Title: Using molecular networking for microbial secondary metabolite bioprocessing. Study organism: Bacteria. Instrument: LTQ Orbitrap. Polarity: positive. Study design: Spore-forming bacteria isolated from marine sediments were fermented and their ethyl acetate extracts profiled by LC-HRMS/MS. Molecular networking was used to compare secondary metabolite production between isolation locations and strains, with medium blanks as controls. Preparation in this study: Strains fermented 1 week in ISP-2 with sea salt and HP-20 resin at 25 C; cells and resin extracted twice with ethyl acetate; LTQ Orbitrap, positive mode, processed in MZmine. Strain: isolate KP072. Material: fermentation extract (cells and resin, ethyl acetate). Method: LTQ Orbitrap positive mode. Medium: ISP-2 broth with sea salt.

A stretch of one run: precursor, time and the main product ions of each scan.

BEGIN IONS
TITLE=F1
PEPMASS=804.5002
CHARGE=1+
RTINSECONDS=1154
457.2808 16
475.2912 10
541.3379 20
546.3645 13
556.3488 49
574.3593 62
590.3693 16
640.4066 42
703.4175 15
742.4626 12
759.4788 24
760.4750 24
786.4902 97
787.4734 100
END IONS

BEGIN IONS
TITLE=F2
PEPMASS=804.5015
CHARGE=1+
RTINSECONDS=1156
457.2813 17
541.3387 19
546.3649 14
556.3491 49
574.3599 68
575.3633 17
590.3697 18
640.4070 39
641.4103 14
759.4802 20
760.4779 31
786.4910 84
787.4786 100
788.4782 35
END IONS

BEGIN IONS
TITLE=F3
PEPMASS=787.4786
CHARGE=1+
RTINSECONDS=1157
382.2488 28
394.2699 14
541.3377 36
640.4064 100
642.4002 17
670.3953 52
671.3980 18
741.4690 33
742.4633 38
758.4951 18
759.4783 71
760.4818 16
769.4631 94
770.4663 40
END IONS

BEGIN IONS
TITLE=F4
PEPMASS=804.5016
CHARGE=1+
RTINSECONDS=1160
457.2815 17
541.3387 18
546.3649 15
556.3492 53
574.3600 69
575.3629 20
590.3698 18
640.4070 40
641.4104 15
759.4803 21
760.4780 30
786.4910 84
787.4787 100
788.4785 36
END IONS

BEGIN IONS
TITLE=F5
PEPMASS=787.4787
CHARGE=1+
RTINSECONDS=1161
382.2490 30
541.3382 34
640.4067 100
641.4096 15
642.4009 14
670.3959 46
671.3990 20
741.4689 33
742.4632 36
758.4959 17
759.4783 70
760.4820 14
769.4637 93
770.4672 38
END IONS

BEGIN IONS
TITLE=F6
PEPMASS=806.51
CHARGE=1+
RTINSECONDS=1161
457.2802 16
541.3373 20
556.3476 47
574.3582 59
575.3613 18
590.3680 17
640.4055 41
641.4086 16
742.4604 14
759.4786 21
760.4760 29
786.4891 76
787.4766 100
788.4762 28
END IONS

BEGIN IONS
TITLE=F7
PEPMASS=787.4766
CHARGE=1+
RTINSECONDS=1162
382.2491 28
394.2701 13
523.3276 12
541.3383 36
640.4066 98
642.4009 17
670.3956 49
671.3992 23
741.4689 33
742.4631 39
758.4955 18
759.4789 71
769.4635 100
770.4667 36
END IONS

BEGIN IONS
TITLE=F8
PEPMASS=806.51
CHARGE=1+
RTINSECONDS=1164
457.2811 15
541.3383 18
556.3487 46
557.3520 13
574.3594 61
575.3624 17
590.3691 17
640.4066 37
641.4097 14
759.4798 19
760.4773 28
786.4904 73
787.4780 100
788.4784 28
END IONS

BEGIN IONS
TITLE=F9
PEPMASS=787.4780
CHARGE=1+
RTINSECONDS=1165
382.2491 31
394.2700 13
523.3276 13
541.3383 33
640.4066 88
642.4009 17
670.3956 54
671.3992 23
741.4692 36
742.4636 41
758.4957 19
759.4788 65
769.4634 100
770.4664 37
END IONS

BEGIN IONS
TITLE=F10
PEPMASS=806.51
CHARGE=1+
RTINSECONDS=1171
457.2810 15
541.3381 18
556.3485 45
574.3592 60
575.3620 18
590.3690 17
640.4064 37
641.4097 15
742.4620 13
759.4796 19
760.4771 29
786.4899 71
787.4779 100
788.4784 28
END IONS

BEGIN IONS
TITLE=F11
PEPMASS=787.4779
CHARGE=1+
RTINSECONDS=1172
382.2490 31
523.3276 12
541.3383 33
640.4065 86
642.4009 17
670.3955 54
671.3988 22
741.4692 39
742.4639 40
743.4706 12
758.4957 19
759.4787 62
769.4635 100
770.4664 40
END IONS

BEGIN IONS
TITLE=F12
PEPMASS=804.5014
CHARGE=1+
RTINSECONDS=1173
457.2809 18
541.3383 21
546.3645 16
556.3487 52
574.3594 66
575.3625 17
590.3690 19
640.4064 44
641.4096 16
759.4799 23
760.4777 32
786.4905 91
787.4780 100
788.4777 36
END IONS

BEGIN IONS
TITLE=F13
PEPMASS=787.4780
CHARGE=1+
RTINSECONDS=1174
382.2490 31
394.2701 15
541.3383 36
640.4065 98
642.4008 16
670.3954 49
671.3986 22
741.4691 39
742.4642 42
758.4955 19
759.4788 71
760.4818 18
769.4636 100
770.4668 45
END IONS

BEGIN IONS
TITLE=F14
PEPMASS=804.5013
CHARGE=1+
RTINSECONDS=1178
457.2812 20
541.3385 23
556.3492 57
574.3599 71
575.3627 19
590.3694 21
640.4067 45
641.4100 17
742.4621 15
759.4800 23
760.4778 34
786.4910 97
787.4781 100
788.4780 38
END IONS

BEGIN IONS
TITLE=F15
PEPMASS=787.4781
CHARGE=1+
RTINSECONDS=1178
382.2487 27
523.3278 13
541.3380 33
640.4064 90
642.4011 16
670.3954 53
671.3984 20
741.4694 39
742.4641 37
758.4956 18
759.4785 66
760.4825 15
769.4632 100
770.4666 42
END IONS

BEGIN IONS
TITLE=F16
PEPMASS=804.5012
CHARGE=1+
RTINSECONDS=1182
457.2812 18
541.3384 22
556.3491 55
574.3598 67
575.3629 17
590.3694 19
640.4069 42
641.4102 16
742.4626 16
759.4802 23
760.4781 32
786.4911 93
787.4780 100
788.4778 37
END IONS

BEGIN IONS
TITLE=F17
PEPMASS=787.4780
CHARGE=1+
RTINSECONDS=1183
382.2490 28
523.3284 13
541.3381 32
640.4064 93
642.4011 16
670.3954 45
671.3987 22
741.4694 39
742.4639 41
758.4951 19
759.4785 66
760.4826 14
769.4634 100
770.4663 45
END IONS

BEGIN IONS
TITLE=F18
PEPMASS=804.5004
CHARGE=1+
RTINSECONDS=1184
273.8181 11
457.2806 13
541.3376 14
546.3646 13
556.3486 44
574.3591 63
590.3687 14
640.4063 32
703.4166 14
759.4785 17
760.4748 24
786.4899 80
787.4731 100
788.4787 13
END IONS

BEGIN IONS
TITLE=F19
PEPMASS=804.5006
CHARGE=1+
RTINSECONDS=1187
273.8181 15
457.2810 16
541.3378 19
546.3640 12
556.3486 50
574.3591 64
590.3692 18
640.4059 43
703.4162 17
759.4792 23
760.4751 23
786.4897 92
787.4732 100
788.4758 13
END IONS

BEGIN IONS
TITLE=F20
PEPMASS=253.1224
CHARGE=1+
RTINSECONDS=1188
98.9843 4
105.0336 100
174.9921 3
176.9895 2
183.1384 2
193.1956 2
197.1174 3
217.1952 21
235.1704 2
235.2057 72
END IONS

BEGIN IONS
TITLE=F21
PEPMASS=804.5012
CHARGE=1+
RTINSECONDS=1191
457.2811 16
541.3383 18
546.3646 14
556.3488 50
574.3594 70
575.3624 17
590.3691 19
640.4066 39
641.4096 15
759.4796 20
760.4770 31
786.4905 84
787.4774 100
788.4776 38
END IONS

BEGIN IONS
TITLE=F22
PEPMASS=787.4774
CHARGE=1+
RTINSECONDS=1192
382.2488 26
541.3382 33
640.4064 100
641.4092 15
642.4012 14
670.3952 48
671.3988 20
741.4690 33
742.4626 35
758.4957 16
759.4786 69
760.4815 16
769.4633 93
770.4664 37
END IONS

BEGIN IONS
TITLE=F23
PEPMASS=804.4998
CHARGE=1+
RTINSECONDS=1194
273.8180 18
457.2809 15
541.3383 19
546.3654 12
556.3487 49
574.3591 58
590.3689 16
640.4064 42
703.4160 15
759.4793 22
760.4738 21
786.4901 98
787.4728 100
788.4781 15
END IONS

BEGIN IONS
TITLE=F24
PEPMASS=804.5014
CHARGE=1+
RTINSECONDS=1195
457.2804 16
541.3376 18
546.3638 14
556.3480 52
557.3516 14
574.3587 72
575.3616 19
590.3685 19
640.4058 39
759.4786 20
760.4762 29
786.4895 84
787.4763 100
788.4758 39
END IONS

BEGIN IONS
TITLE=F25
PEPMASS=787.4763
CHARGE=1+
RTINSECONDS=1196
382.2489 30
541.3387 36
640.4065 100
641.4104 14
642.4005 16
670.3955 49
671.3990 20
741.4693 35
742.4631 39
758.4962 19
759.4785 72
760.4821 16
769.4635 98
770.4664 39
END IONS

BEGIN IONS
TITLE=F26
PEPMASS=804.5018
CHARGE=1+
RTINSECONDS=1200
457.2805 17
541.3377 19
546.3640 14
556.3481 52
574.3587 73
575.3618 19
590.3687 19
640.4060 41
641.4092 15
759.4785 22
760.4765 31
786.4894 87
787.4768 100
788.4767 38
END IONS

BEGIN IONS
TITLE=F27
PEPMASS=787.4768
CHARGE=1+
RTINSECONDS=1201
382.2488 27
394.2699 13
541.3378 36
640.4061 100
641.4093 14
670.3953 46
671.3986 21
741.4684 30
742.4614 35
758.4951 18
759.4779 65
760.4829 18
769.4631 96
770.4660 37
END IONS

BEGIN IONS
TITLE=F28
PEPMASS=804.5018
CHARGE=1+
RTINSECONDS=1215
457.2809 18
541.3384 21
546.3647 16
556.3489 58
574.3595 78
590.3692 20
640.4066 46
703.4174 15
742.4623 14
759.4792 25
760.4767 33
786.4902 100
787.4745 97
788.4780 42
END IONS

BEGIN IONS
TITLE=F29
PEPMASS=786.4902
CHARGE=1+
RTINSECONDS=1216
273.8181 37
382.2493 32
394.2708 14
541.3377 36
640.4064 96
642.4003 16
670.3948 52
671.3981 21
741.4686 42
742.4642 37
758.4963 21
759.4788 66
769.4633 100
770.4680 29
END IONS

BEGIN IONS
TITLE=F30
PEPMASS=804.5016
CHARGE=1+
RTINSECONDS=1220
457.2816 19
541.3384 20
546.3651 16
556.3493 52
574.3599 70
575.3629 15
590.3694 18
640.4069 45
742.4641 13
759.4793 22
760.4771 31
786.4908 93
787.4745 100
788.4776 40
END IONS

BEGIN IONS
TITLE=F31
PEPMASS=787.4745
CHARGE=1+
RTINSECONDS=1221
382.2488 29
394.2699 12
541.3385 31
640.4066 100
641.4087 20
670.3961 38
671.4022 16
741.4693 34
742.4616 33
758.4944 19
759.4792 68
760.4816 21
769.4636 85
770.4658 42
END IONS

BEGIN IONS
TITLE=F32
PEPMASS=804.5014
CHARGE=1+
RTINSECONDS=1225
457.2803 18
541.3379 20
546.3640 15
556.3483 56
574.3588 74
575.3624 16
590.3687 21
640.4059 43
742.4614 15
759.4777 27
760.4755 34
786.4893 100
787.4728 93
788.4773 46
END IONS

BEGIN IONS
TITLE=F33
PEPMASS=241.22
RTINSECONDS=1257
59.9507 2
73.0785 2
108.0098 2
136.0957 2
153.1279 3
164.0343 3
171.1382 3
199.1734 4
204.1852 3
205.1951 28
209.7913 3
210.0165 3
223.2056 100
235.0096 2
END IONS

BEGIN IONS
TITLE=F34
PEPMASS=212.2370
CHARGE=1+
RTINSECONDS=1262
51.0110 6
60.0830 5
88.9076 6
102.1166 5
111.9312 5
118.0884 5
139.9184 5
199.1768 8
201.9907 7
204.1833 8
210.0274 5
212.2371 100
END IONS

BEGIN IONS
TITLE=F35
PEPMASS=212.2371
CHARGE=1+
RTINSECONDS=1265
53.0096 7
65.8881 7
75.9471 7
88.8937 7
140.0508 8
141.1506 7
182.7909 7
185.1013 8
198.7860 7
199.1686 10
204.1876 8
205.2275 7
209.9194 7
212.2370 100
END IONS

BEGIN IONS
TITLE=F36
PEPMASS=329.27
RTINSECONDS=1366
98.9842 3
174.9920 7
176.9890 4
209.0959 100
219.2105 26
237.2210 55
251.0000 12
252.9970 24
255.2316 30
273.8179 5
311.2576 32
END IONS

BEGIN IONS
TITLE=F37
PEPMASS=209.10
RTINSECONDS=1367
103.0544 5
105.0338 5
131.0493 100
181.1010 17
191.0855 19
204.1799 3
END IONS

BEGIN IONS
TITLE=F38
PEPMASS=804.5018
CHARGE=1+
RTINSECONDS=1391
457.2809 20
541.3383 21
546.3645 17
556.3484 59
574.3592 79
590.3688 21
640.4064 45
703.4157 16
742.4619 16
759.4786 23
760.4763 32
786.4898 100
787.4739 99
788.4768 46
END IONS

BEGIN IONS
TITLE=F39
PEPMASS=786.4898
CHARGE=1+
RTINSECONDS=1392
273.8187 46
382.2491 39
523.3284 18
541.3387 39
640.4064 95
642.4006 15
645.2676 17
670.3946 59
741.4687 43
742.4622 47
758.4947 23
759.4783 75
769.4628 100
770.4666 37
END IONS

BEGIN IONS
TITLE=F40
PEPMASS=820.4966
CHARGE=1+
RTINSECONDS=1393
306.1815 4
324.1926 2
419.2657 6
437.2759 19
566.3338 7
584.3444 50
585.3472 3
655.4174 3
683.4122 61
758.4588 4
784.4766 4
785.4592 6
802.4854 100
803.4890 11
END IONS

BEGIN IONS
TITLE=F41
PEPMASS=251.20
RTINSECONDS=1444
125.0595 9
137.0960 12
145.1010 9
149.0960 12
151.1116 13
159.1166 10
163.1117 10
167.1066 19
177.1272 9
181.1221 18
204.2620 15
215.1791 100
233.1896 88
233.2260 29
END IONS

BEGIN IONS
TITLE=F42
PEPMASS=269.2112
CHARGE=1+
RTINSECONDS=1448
167.1065 4
181.1219 2
204.2604 4
213.1846 2
215.1790 12
233.1895 10
233.2260 12
251.2001 100
251.2362 41
END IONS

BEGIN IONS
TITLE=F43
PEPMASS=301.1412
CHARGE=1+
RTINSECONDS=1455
137.0112 3
169.1584 4
185.0702 6
204.1781 5
204.2627 26
209.1900 8
213.0656 5
245.0780 100
246.0809 5
252.0575 4
264.1041 5
273.8175 34
283.2262 8
284.0779 7
END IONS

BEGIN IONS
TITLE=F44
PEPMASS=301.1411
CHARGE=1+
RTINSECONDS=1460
199.1512 6
204.2594 38
209.1891 7
245.0784 100
246.0823 12
252.0507 10
272.2518 7
272.2706 7
272.7341 6
272.8039 6
273.0529 7
273.8176 11
283.2254 6
284.0786 8
END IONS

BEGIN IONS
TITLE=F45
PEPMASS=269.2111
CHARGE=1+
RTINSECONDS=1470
137.0961 2
185.1535 2
215.1792 10
233.1898 10
233.2260 12
251.2003 100
251.2360 33
END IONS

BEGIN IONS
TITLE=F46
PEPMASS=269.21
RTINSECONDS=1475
149.1323 3
153.1273 3
163.1479 3
167.1429 4
171.1377 4
181.1585 4
185.1533 6
199.1690 6
213.1846 4
215.1791 7
233.1898 7
233.2260 32
251.2004 77
251.2363 100
END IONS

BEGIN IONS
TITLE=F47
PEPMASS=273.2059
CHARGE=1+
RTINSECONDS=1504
121.1012 3
139.1117 5
149.0960 4
185.1171 9
203.1274 32
217.1431 55
259.1899 100
END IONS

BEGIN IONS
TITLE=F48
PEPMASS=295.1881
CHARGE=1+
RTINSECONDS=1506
133.0648 7
147.0440 26
171.0438 10
189.0544 100
189.0912 18
190.0569 7
204.1775 7
204.2624 31
235.1119 6
252.0514 8
264.1040 6
273.8180 43
277.2159 14
284.0786 7
END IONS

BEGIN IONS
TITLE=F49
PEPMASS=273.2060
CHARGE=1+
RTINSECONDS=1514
121.1011 2
139.1117 4
149.0961 4
185.1170 8
203.1275 31
204.2608 3
217.1432 54
259.1899 100
END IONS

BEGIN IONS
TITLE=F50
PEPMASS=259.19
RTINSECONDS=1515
64.0231 2
79.8864 2
90.9025 2
112.9072 2
131.9435 2
158.1549 2
185.1167 9
199.1351 3
203.1275 41
204.1756 2
204.2605 13
217.0894 2
252.0291 3
259.1899 100
END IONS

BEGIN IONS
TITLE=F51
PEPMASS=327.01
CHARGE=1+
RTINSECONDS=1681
98.9842 7
174.9921 30
204.1769 2
204.2610 11
251.0000 100
252.0399 2
272.0183 2
272.2916 2
273.8185 3
284.0775 2
END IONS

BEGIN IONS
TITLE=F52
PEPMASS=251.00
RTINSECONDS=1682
69.9497 5
88.1252 6
94.9512 5
98.9842 76
101.0867 5
119.9676 5
174.9921 100
180.0162 5
193.8394 5
194.0874 5
199.1368 6
204.1756 9
204.2598 38
228.0261 5
END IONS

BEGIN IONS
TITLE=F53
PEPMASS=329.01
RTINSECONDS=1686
98.9842 11
174.9919 32
176.9887 14
204.1743 4
204.2595 19
219.2100 7
237.2209 17
250.9996 49
252.0031 7
252.9967 100
255.2315 10
273.8178 25
284.0786 5
311.2576 10
END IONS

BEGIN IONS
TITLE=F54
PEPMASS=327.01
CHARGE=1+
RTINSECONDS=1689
98.9841 7
174.9919 31
199.1423 3
204.1747 3
204.2592 13
250.9997 100
252.0419 3
264.1046 2
273.8177 17
284.0788 3
END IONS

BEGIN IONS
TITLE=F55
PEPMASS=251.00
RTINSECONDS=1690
59.9074 5
73.8919 6
86.9693 5
91.8790 5
98.9842 76
139.9095 5
163.0641 6
168.0267 6
174.9920 100
199.1464 8
204.1747 9
204.2590 43
212.8647 6
228.7894 5
END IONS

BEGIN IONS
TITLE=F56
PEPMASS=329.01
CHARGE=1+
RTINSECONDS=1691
83.9933 2
98.9841 14
174.9920 30
176.9889 17
204.1738 3
204.2585 19
241.2374 3
250.9998 49
252.0032 7
252.0440 3
252.9968 100
265.7577 3
273.8180 24
284.0779 4
END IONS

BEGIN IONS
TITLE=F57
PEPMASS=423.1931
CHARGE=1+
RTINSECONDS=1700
133.0648 25
199.1077 5
204.2595 11
239.1486 6
240.1524 3
273.8180 13
279.1741 100
280.1775 17
284.0781 3
301.1561 44
302.1591 5
319.1663 7
342.1841 3
405.3112 15
END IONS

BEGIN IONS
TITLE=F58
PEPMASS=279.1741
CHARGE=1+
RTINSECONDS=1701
106.1330 2
133.0648 100
133.1773 2
162.0773 2
173.0755 2
173.0962 5
190.2358 2
199.1465 3
204.1802 4
204.2552 5
245.0970 2
252.0436 4
265.7489 3
273.8180 26
END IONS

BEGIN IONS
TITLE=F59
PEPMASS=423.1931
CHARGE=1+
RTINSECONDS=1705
133.0649 27
199.1069 2
204.2602 10
239.1490 4
240.1516 3
273.8183 12
279.1742 100
280.1776 17
284.0787 2
301.1562 40
302.1600 6
319.1667 8
342.1826 4
405.3112 9
END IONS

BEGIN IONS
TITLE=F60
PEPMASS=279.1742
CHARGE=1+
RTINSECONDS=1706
68.9193 3
133.0649 100
134.0682 7
136.1408 4
173.0965 4
196.8428 3
199.1437 4
200.8098 3
204.1787 4
204.2541 7
227.0683 3
264.1026 5
265.8500 4
273.8181 32
END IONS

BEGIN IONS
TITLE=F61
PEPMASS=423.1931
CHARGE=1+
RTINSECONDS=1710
133.0648 27
204.2590 17
239.1486 5
240.1527 5
264.1034 3
273.8181 25
279.1742 100
280.1774 19
284.0795 4
301.1561 40
302.1597 5
319.1653 7
329.2030 4
405.3114 8
END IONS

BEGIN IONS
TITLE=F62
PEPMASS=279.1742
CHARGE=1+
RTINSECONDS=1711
133.0649 100
140.9037 6
168.9251 6
179.8587 6
204.2553 19
206.8578 7
219.7762 6
242.0659 6
264.1052 9
265.7034 7
265.8945 6
266.9402 6
272.7139 8
273.8178 57
END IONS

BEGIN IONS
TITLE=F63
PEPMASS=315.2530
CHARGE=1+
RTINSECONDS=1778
139.1116 4
185.1169 13
203.1272 45
259.1897 100
END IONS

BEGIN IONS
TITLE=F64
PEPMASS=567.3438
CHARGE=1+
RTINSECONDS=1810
204.1757 6
204.2608 35
213.0674 45
269.0570 55
270.0606 6
273.8186 38
284.0792 10
295.1087 8
303.1361 6
325.1198 100
326.1241 11
329.2157 7
448.0999 8
491.3441 9
END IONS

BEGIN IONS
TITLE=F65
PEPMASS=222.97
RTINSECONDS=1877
56.9579 5
65.0015 5
79.0627 5
88.0463 6
91.1193 5
117.9205 5
118.9066 6
124.9998 9
160.9763 100
187.1357 5
199.1494 8
204.1695 8
204.2547 45
208.8155 5
END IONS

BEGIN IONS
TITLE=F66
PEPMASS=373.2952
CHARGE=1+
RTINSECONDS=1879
199.1419 3
204.2529 15
264.1024 3
273.8180 18
284.0789 4
299.2574 100
329.1950 3
329.2070 3
END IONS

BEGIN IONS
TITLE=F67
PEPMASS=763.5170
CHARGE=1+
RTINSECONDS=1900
204.1153 7
204.2619 46
252.0450 10
273.8191 60
284.0782 11
325.0972 7
408.0493 7
448.0814 11
463.2504 11
507.2761 100
508.2807 21
645.2355 13
756.4982 7
763.5147 37
END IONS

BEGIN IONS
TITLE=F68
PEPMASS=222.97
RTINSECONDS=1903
58.0842 6
60.0481 7
65.0130 7
66.9278 6
98.9842 8
112.0276 7
144.8836 7
160.9763 100
167.0605 6
173.7932 7
194.2355 8
199.1550 7
204.1732 9
204.2583 52
END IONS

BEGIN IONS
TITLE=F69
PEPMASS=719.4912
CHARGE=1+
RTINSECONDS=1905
199.1451 9
204.2554 35
252.0441 6
264.1017 9
273.8177 42
284.0782 9
329.1996 6
419.2242 8
463.2501 100
464.2527 18
518.5075 5
631.4346 8
645.2318 12
719.4891 21
END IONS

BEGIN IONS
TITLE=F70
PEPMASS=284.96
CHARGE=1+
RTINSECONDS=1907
68.9758 3
124.9999 12
144.9118 3
160.9766 10
186.9916 22
199.1495 4
204.1699 5
204.2551 24
222.9683 100
223.9722 4
252.0485 5
264.1035 4
265.3099 4
273.8177 31
END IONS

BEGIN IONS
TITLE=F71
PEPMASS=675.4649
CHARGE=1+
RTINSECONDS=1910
204.1742 6
204.2597 31
252.0397 7
272.2871 7
272.7577 6
272.8717 7
273.8178 10
329.1929 9
419.2240 100
420.2282 15
448.0703 9
587.4092 7
645.2167 12
675.4629 22
END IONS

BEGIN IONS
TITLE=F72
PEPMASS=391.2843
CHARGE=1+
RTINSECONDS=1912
149.0231 100
167.0336 29
199.1404 4
204.1736 6
204.2582 30
230.9903 4
252.0350 7
264.1041 8
273.8178 40
279.1583 29
284.0779 7
294.9475 4
326.3403 4
329.1870 6
END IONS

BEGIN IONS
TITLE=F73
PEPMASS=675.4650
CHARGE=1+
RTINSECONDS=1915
204.1716 10
204.2564 51
252.0347 12
264.1032 7
273.8176 65
284.0773 10
307.1908 8
311.8089 8
329.1900 11
419.2240 100
420.2274 16
645.2108 15
649.8649 8
675.4659 26
END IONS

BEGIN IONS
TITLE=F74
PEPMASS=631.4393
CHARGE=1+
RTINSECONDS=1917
199.1370 6
204.2569 35
248.8950 7
252.0322 7
254.2958 6
264.1040 8
273.7240 6
273.8178 44
284.0770 8
331.1704 7
375.1978 100
376.2014 10
543.3854 5
631.4397 9
END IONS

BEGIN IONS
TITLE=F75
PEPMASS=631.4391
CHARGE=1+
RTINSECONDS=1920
204.2593 35
252.0432 5
264.1021 7
265.7517 6
273.8179 43
284.0776 12
329.1968 8
333.1387 5
375.1982 100
376.2023 15
448.0714 8
454.4911 5
573.7446 6
574.6895 5
END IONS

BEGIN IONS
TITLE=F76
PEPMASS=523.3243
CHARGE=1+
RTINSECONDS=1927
204.2574 6
273.8176 8
365.2652 23
366.2690 5
381.2997 2
403.2809 8
404.2850 2
463.3018 100
464.3054 24
END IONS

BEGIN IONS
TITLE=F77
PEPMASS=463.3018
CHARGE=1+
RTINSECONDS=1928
204.1736 2
204.2579 13
252.0324 2
264.1036 2
273.8173 16
284.0772 3
305.2464 2
329.1847 2
381.2989 10
382.3007 2
403.2807 100
404.2840 19
448.0606 3
END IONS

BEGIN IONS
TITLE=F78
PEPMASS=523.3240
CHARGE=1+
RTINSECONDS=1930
204.2562 4
273.8173 5
365.2650 24
366.2681 5
381.2987 2
403.2803 10
404.2842 2
463.3015 100
464.3051 24
END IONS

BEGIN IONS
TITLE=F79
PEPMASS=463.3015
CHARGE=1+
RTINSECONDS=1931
118.8428 2
204.1763 2
204.2535 4
204.2608 10
273.8174 17
284.0776 3
305.2435 2
329.2083 2
381.2990 11
403.2804 100
404.2842 18
430.1095 2
END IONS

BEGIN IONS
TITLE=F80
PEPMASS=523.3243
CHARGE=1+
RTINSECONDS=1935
204.2587 9
273.8173 12
284.0770 2
365.2650 26
366.2675 4
381.3009 2
403.2800 9
404.2822 3
463.3014 100
464.3048 25
END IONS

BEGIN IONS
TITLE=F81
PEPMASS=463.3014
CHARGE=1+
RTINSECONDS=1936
199.1409 6
204.1764 6
204.2500 7
204.2602 25
252.0386 7
264.1038 5
273.8174 40
284.0773 7
329.1942 6
336.1537 4
381.2985 9
403.2803 100
404.2850 16
448.0673 8
END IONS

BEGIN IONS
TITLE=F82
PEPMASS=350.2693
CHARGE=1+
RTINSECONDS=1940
108.0443 81
204.1718 7
204.2567 37
272.2158 7
272.9623 7
273.0525 7
273.1060 6
273.8170 11
284.0767 8
289.8358 6
329.1771 6
329.2051 8
332.2576 100
333.2612 9
END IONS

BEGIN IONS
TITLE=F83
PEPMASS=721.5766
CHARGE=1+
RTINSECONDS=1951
199.1549 5
204.2595 30
240.2998 5
252.0569 5
265.7872 4
273.8175 36
284.0775 6
329.2158 6
397.2736 100
398.2762 15
448.1007 7
487.7619 4
622.9241 4
645.2632 11
END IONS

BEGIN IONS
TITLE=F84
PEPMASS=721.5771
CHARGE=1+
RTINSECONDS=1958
204.2590 26
218.8747 4
252.0489 5
264.1033 5
273.8175 36
284.0776 5
329.2061 5
397.2733 100
398.2762 18
448.0853 5
548.3705 4
576.8226 4
645.2459 8
667.7587 4
END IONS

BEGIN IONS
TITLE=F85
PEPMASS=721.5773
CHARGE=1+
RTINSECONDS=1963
199.1535 4
204.2581 28
252.0524 5
264.1031 6
265.7134 4
273.8175 38
284.0771 6
329.2091 5
397.2734 100
398.2769 13
448.0930 4
583.7615 5
645.2544 9
651.9528 5
END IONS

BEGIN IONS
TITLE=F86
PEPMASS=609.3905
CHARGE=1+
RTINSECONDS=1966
204.1729 4
204.2573 22
252.0548 5
255.1132 62
265.7458 4
273.8175 28
283.1068 4
284.0765 8
311.1028 64
312.1064 5
337.1553 9
367.1652 100
368.1690 13
525.3301 11
END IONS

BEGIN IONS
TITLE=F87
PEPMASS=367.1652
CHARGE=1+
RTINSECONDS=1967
199.1558 8
204.1782 5
204.2551 7
204.2630 27
210.1619 5
264.1023 6
265.0978 5
272.1250 5
273.8176 40
284.0779 8
311.1029 100
312.1069 10
329.9802 5
337.1566 8
END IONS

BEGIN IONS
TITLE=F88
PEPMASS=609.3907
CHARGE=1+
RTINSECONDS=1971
204.2597 26
255.1131 71
256.1162 7
265.0965 7
273.8176 35
284.0769 6
311.1028 77
312.1050 9
337.1548 10
345.1844 6
367.1650 100
368.1697 13
448.0836 6
525.3315 15
END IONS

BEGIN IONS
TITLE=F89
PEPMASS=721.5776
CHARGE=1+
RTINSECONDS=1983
204.1743 4
204.2587 21
252.0477 4
264.1030 5
273.8175 27
280.7599 3
284.0767 4
329.2042 5
397.2734 100
398.2760 16
399.9179 3
448.0864 3
645.2393 5
664.4209 3
END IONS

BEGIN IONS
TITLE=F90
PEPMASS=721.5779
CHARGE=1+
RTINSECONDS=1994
204.1718 3
204.2569 21
252.0689 4
273.8174 30
282.1969 3
329.2340 4
397.2734 100
398.2770 18
418.3806 5
448.1203 5
495.9532 3
533.5555 3
645.2925 6
670.1318 4
END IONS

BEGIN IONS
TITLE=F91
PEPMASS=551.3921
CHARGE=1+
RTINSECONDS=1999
204.2565 5
215.0161 3
273.8178 7
327.1404 23
328.1438 3
439.2651 100
440.2685 22
END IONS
